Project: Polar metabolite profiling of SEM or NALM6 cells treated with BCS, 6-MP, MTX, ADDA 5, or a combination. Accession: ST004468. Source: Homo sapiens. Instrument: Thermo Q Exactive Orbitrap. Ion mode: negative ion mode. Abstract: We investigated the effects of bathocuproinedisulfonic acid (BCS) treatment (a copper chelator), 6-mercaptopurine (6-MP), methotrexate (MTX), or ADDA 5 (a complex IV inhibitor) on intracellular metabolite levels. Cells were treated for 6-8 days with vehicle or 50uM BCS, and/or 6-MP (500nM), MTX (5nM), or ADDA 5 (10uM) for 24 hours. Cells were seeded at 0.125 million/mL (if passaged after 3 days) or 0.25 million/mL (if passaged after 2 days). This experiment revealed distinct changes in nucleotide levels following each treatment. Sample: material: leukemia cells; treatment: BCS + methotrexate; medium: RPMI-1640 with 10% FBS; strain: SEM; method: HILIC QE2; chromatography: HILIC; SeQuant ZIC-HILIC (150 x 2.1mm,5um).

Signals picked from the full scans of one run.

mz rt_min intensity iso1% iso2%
533.992 2.97 2.1e5 9 -
679.070 2.97 2.0e5 38 -
116.037 3.00 3.2e5 - -
99.009 3.00 3.1e5 - -
135.052 3.00 2.2e5 - -
94.981 3.02 2.5e6 - -
237.052 3.02 2.0e6 - -
121.031 3.02 2.0e6 - -
100.040 3.02 1.4e6 - -
446.972 3.02 1.1e6 - -
253.047 3.02 1.1e6 10 -
107.037 3.02 7.8e5 - -
461.041 3.02 4.3e5 27 -
195.042 3.02 3.6e5 - -
220.019 3.02 3.4e5 - -
256.047 3.02 2.6e5 - -
85.029 3.02 2.3e5 - -
237.052 3.14 1.1e6 - -
253.047 3.14 7.5e5 14 -
135.063 3.14 2.2e5 - -
222.982 3.16 2.0e6 10 -
378.988 3.17 2.9e6 16 4
138.021 3.17 2.7e6 6 -
124.000 3.17 2.2e6 - -
150.003 3.17 2.1e6 - -
490.881 3.17 1.9e6 16 26
366.970 3.17 1.9e6 30 7
83.025 3.17 1.7e6 - -
306.985 3.17 1.4e6 - -
175.026 3.17 1.1e6 - -
256.046 3.17 1.1e6 10 -
442.932 3.17 9.7e5 17 12
265.029 3.17 9.4e5 10 -
259.984 3.17 9.1e5 - -
147.021 3.17 8.7e5 - -
259.532 3.17 8.4e5 - -
122.008 3.17 8.0e5 - -
295.039 3.17 7.4e5 - -
443.095 3.17 7.1e5 - -
449.012 3.17 7.1e5 16 -
